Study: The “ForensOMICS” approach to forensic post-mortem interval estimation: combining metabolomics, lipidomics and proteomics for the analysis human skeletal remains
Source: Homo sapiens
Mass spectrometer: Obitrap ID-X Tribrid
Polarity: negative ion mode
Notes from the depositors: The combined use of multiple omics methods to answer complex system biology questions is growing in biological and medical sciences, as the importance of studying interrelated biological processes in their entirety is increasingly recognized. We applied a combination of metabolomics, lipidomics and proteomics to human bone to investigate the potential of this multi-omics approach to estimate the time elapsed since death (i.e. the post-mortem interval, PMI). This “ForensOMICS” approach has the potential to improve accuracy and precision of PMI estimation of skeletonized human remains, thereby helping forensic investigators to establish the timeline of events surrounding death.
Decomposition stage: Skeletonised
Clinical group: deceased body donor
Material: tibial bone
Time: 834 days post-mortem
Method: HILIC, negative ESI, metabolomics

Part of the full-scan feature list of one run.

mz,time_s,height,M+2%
524.334,153,3.4e4,-
465.226,153,2.7e4,-
699.576,154,2.7e4,-
542.354,155,5.8e4,-
515.335,155,4.2e4,-
761.147,155,3.6e4,-
552.348,155,3.4e4,-
697.408,155,3.0e4,-
381.335,155,2.9e4,-
499.362,155,7.1e4,-
525.364,155,4.9e4,-
617.405,155,4.2e4,-
639.342,155,3.8e4,-
425.362,155,3.8e4,-
798.560,155,3.5e4,-
406.344,155,3.3e4,-
611.506,155,3.2e4,-
762.148,155,3.2e4,-
511.308,155,3.0e4,-
383.145,155,2.6e4,-
477.122,156,1.1e5,58
355.284,156,2.5e4,-
793.566,157,1.0e5,-
463.341,157,9.8e4,-
559.344,157,9.1e4,-
530.368,157,6.9e4,-
571.109,157,6.2e4,63
783.540,157,5.8e4,28
353.182,157,5.6e4,-
688.390,157,4.8e4,-
521.081,157,4.8e4,-
372.274,157,4.5e4,-
379.156,157,3.4e4,-
524.369,157,3.0e4,-
509.419,157,3.0e4,-
403.117,157,2.6e4,-
636.431,158,2.7e4,-
557.106,158,2.6e4,-
485.067,158,5.4e4,-
433.331,158,4.9e4,-
526.349,158,3.3e4,-
503.376,159,7.0e4,-
781.522,159,3.5e4,-
603.111,159,3.3e4,-
485.289,159,3.4e4,-
576.861,160,2.9e4,-
508.874,160,3.5e4,-
824.573,160,3.0e4,-
380.861,160,2.6e4,-
778.454,161,3.6e4,-
395.276,161,3.3e4,-
731.155,162,5.7e4,53
748.144,162,2.7e4,-
431.315,162,2.7e4,-
782.526,162,2.6e4,-
734.486,162,2.5e4,-
488.322,162,3.8e4,-
412.121,163,4.8e4,-
491.228,163,3.5e4,-
921.557,163,3.1e4,-
797.552,163,5.6e4,-
799.553,163,2.4e4,-
697.487,164,4.3e4,-
724.809,164,2.9e4,-
718.853,164,2.9e4,-
573.378,164,3.4e4,-
572.852,164,2.8e4,-
919.543,164,2.7e4,-
469.911,164,2.4e4,-
795.538,165,4.6e4,-
510.879,165,4.3e4,-
531.370,165,3.3e4,-
547.435,165,3.2e4,-
667.372,166,4.3e4,-
404.326,166,3.8e4,-
374.326,166,2.5e4,-
641.374,166,1.1e5,-
807.153,166,8.1e4,47
570.385,166,7.7e4,-
438.287,166,7.5e4,-
648.369,166,7.1e4,-
626.449,166,5.5e4,-
732.438,166,5.3e4,-
403.322,166,5.2e4,-
458.314,166,4.9e4,-
473.305,166,4.6e4,-
1113.019,166,4.3e4,-
536.385,166,4.2e4,-
676.390,166,4.0e4,-
521.081,166,4.0e4,-
366.086,166,3.9e4,-
983.562,166,3.7e4,-
595.491,166,3.6e4,-
561.302,166,3.4e4,-
779.458,166,3.1e4,-
586.325,166,3.0e4,-
634.343,166,2.9e4,-
769.522,166,2.7e4,-
657.433,166,2.7e4,-
576.469,166,2.5e4,-
483.326,167,1.1e5,-
679.463,167,9.4e4,-
600.373,167,9.0e4,-
543.366,167,8.2e4,34
993.590,167,7.9e4,-
875.527,167,7.3e4,-
988.985,167,6.7e4,-
548.311,167,6.5e4,-
559.306,167,5.1e4,-
650.366,167,4.8e4,-
561.377,167,4.6e4,-
395.242,167,4.1e4,-
471.300,167,3.9e4,-
1067.013,167,3.7e4,-
521.292,167,3.1e4,-
465.393,167,2.4e4,-
468.342,167,9.3e4,-
384.873,167,7.8e4,-
486.305,167,7.6e4,-
594.480,167,6.9e4,-
791.551,167,6.7e4,-
441.280,167,5.9e4,-
684.424,167,5.7e4,-
392.255,167,5.1e4,-
409.290,167,4.2e4,-
532.822,167,4.1e4,-
524.368,167,4.0e4,-
512.369,167,3.9e4,-
639.450,167,3.7e4,-
624.432,167,3.4e4,-
510.351,167,3.0e4,-
632.490,167,3.0e4,-
396.846,167,2.9e4,-
607.323,167,2.9e4,-
570.337,168,1.2e5,-
376.128,168,8.6e4,-
422.111,168,8.3e4,-
575.466,168,8.0e4,-
456.343,168,7.6e4,-
752.496,168,7.3e4,-
797.574,168,6.9e4,-
551.380,168,6.6e4,-
450.332,168,6.2e4,-
657.138,168,6.1e4,-
859.533,168,5.8e4,-
642.376,168,5.6e4,-
873.511,168,5.6e4,-
439.378,168,5.2e4,-
661.399,168,5.1e4,-
540.364,168,5.0e4,-
477.303,168,4.3e4,-
611.388,168,4.3e4,-
353.305,168,4.3e4,-
590.445,168,4.2e4,-
373.239,168,4.1e4,-
525.450,168,3.9e4,-
403.162,168,3.7e4,-
612.298,168,3.5e4,-
417.858,168,3.5e4,-
521.912,168,3.5e4,-
555.409,168,3.5e4,-
398.289,168,3.4e4,-
499.295,168,3.4e4,-
799.129,168,3.3e4,-
537.200,168,3.2e4,-
567.460,168,3.0e4,-
541.395,168,3.0e4,-
825.437,168,2.7e4,-
629.552,168,2.7e4,-
497.419,168,2.5e4,-
807.426,168,2.4e4,-
527.288,169,1.2e5,-
397.087,169,1.1e5,-
588.836,169,8.4e4,-
725.125,169,8.4e4,-
751.531,169,8.4e4,-
402.284,169,8.0e4,-
659.545,169,7.8e4,-
533.453,169,7.7e4,-
615.500,169,7.4e4,-
423.144,169,7.0e4,-
1111.002,169,6.9e4,-
379.351,169,6.4e4,-
554.368,169,6.3e4,-
375.208,169,5.9e4,-
793.113,169,5.5e4,-
638.449,169,5.4e4,-
612.389,169,4.4e4,-
589.151,169,4.4e4,-
737.516,169,4.4e4,-
533.405,169,4.2e4,-
468.895,169,4.2e4,-
391.206,169,4.0e4,-
643.373,169,3.8e4,-
754.545,169,3.5e4,-
467.409,169,3.4e4,-
371.235,169,3.4e4,-
609.421,169,3.4e4,-
601.276,169,3.3e4,-
542.838,169,3.2e4,-
693.340,169,3.2e4,-
372.274,169,2.9e4,-
867.372,169,2.9e4,-
565.395,169,2.8e4,-
428.300,169,2.7e4,-
427.316,169,2.7e4,-
755.532,169,2.6e4,-
573.346,169,2.5e4,-
608.487,169,1.3e5,-
474.156,169,7.5e4,-
471.157,169,7.3e4,-
533.290,169,7.0e4,-
459.195,169,6.5e4,-
406.305,169,6.3e4,-
650.866,169,6.0e4,-
688.390,169,6.0e4,-
386.290,169,5.8e4,-
396.257,169,5.0e4,-
670.430,169,5.0e4,-
656.823,169,4.6e4,-
473.156,169,4.6e4,-
1006.569,169,4.5e4,-
432.332,169,4.4e4,-
610.388,169,4.3e4,-
650.447,169,4.2e4,-
397.331,169,4.0e4,-
695.484,169,4.0e4,-
453.924,169,3.9e4,-
391.250,169,3.5e4,-
669.430,169,3.4e4,-
376.259,169,3.3e4,-
642.195,169,3.2e4,-
663.156,169,3.1e4,-
840.564,169,3.0e4,-
573.450,169,3.0e4,-
547.310,169,2.9e4,-
640.298,169,2.5e4,-
375.274,169,2.5e4,-
652.463,170,1.2e5,-
526.865,170,1.2e5,-
509.329,170,1.1e5,-
577.395,170,1.1e5,-
763.573,170,1.1e5,26
421.282,170,1.1e5,-
455.248,170,9.8e4,24
504.342,170,9.2e4,-
805.620,170,8.5e4,-
483.300,170,8.4e4,-
362.939,170,8.3e4,-
476.157,170,7.3e4,-
479.158,170,7.0e4,-
797.525,170,6.4e4,-
591.387,170,6.1e4,-
662.839,170,6.1e4,-
359.261,170,6.0e4,-
568.360,170,5.7e4,-
678.478,170,5.1e4,-
499.435,170,4.7e4,-
528.346,170,4.5e4,-
498.914,170,4.5e4,-
536.882,170,4.0e4,-
611.436,170,3.9e4,-
730.826,170,3.7e4,-
436.352,170,3.7e4,-
396.889,170,3.7e4,-
791.417,170,3.5e4,-
1126.626,170,3.4e4,-
513.377,170,3.3e4,-
481.285,170,3.3e4,-
563.268,170,3.2e4,-
760.416,170,3.1e4,-
498.304,170,3.0e4,-
551.466,170,3.0e4,-
778.512,170,2.9e4,-
604.869,170,2.6e4,-
566.901,170,2.6e4,-
594.852,170,1.1e5,-
520.848,170,1.0e5,-
475.155,170,9.6e4,-
357.162,170,8.4e4,-
644.381,170,4.8e4,-
637.453,170,4.8e4,-
497.279,170,4.4e4,-
521.164,170,3.9e4,-
396.205,170,3.8e4,-
613.394,170,3.7e4,-
381.335,170,3.4e4,-
776.182,170,2.9e4,-
583.135,170,2.7e4,-
611.351,170,2.7e4,-
711.503,170,2.6e4,-
451.309,171,1.3e5,-
660.398,171,1.3e5,-
593.476,171,1.3e5,-
653.464,171,9.2e4,-
618.351,171,9.2e4,-
731.439,171,8.8e4,-
452.861,171,8.5e4,-
1005.566,171,8.1e4,-
683.420,171,7.8e4,-
475.375,171,7.1e4,-
477.323,171,6.6e4,-
656.883,171,6.5e4,-
377.294,171,6.2e4,-
430.926,171,6.1e4,-
439.352,171,5.9e4,-
463.326,171,5.8e4,-
471.379,171,5.7e4,-
979.550,171,5.7e4,-
718.363,171,5.6e4,-
375.256,171,5.4e4,-
546.311,171,5.2e4,-
467.300,171,5.0e4,-
369.186,171,4.6e4,-
666.479,171,4.2e4,-
540.400,171,4.0e4,-
376.106,171,3.8e4,-
644.196,171,3.8e4,-
676.463,171,3.7e4,-
521.404,171,3.4e4,-
400.907,171,3.1e4,-
664.464,171,3.0e4,-
377.360,171,3.0e4,-
774.485,171,3.0e4,-
645.429,171,2.9e4,-
422.301,171,2.9e4,-
354.029,171,2.7e4,-
390.902,171,2.6e4,-
458.878,171,1.3e5,-
580.529,171,9.6e4,-
469.127,171,8.4e4,-
586.357,171,5.1e4,-
484.329,171,5.0e4,-
532.279,171,4.8e4,-
527.466,171,4.3e4,-
749.515,171,4.3e4,-
383.351,171,4.3e4,-
642.434,171,4.1e4,-
713.472,171,3.9e4,-
605.472,171,3.8e4,-
472.329,171,3.8e4,-
562.268,171,3.6e4,-
519.389,171,3.6e4,-
501.311,171,3.5e4,-
475.325,171,3.5e4,-
516.388,171,3.4e4,-
478.158,171,3.1e4,-
862.598,171,3.0e4,-
600.810,171,3.0e4,-
462.878,171,2.6e4,-
447.297,171,2.5e4,-
549.450,171,2.5e4,-
447.907,171,2.4e4,-
460.329,172,6.1e4,-
572.342,172,5.3e4,-
583.213,172,4.9e4,-
557.382,173,1.1e5,34
411.268,173,8.1e4,45
772.483,173,7.7e4,-
536.197,173,7.2e4,-
606.322,173,7.1e4,37
683.450,173,7.1e4,-
686.427,173,5.7e4,-
489.321,173,5.5e4,-
464.834,173,4.9e4,-
649.370,173,4.8e4,-
775.180,173,4.7e4,-
625.259,173,4.6e4,-
601.376,173,4.2e4,-
574.383,173,3.8e4,-
596.400,173,3.3e4,-
526.804,173,3.0e4,-
1023.576,173,3.0e4,-
569.382,173,2.9e4,-
526.385,173,2.6e4,-
765.379,173,2.5e4,-
501.145,173,2.5e4,-
688.424,173,2.4e4,-
584.400,173,9.3e4,-
561.302,173,4.5e4,-
604.459,173,4.0e4,-
852.568,173,3.5e4,-
499.349,173,3.4e4,-
578.512,173,2.9e4,-
379.920,173,2.7e4,-
400.146,173,2.7e4,-
453.320,173,2.5e4,-
367.085,174,4.3e4,-
534.283,174,4.0e4,-
650.366,174,3.6e4,-
753.545,174,2.5e4,-
416.282,174,1.0e5,-
998.650,174,6.1e4,-
1104.969,174,5.5e4,-
385.305,174,5.5e4,-
751.140,174,3.9e4,-
366.278,174,3.7e4,-
370.159,174,3.6e4,-
689.391,174,3.5e4,-
361.269,174,3.5e4,-
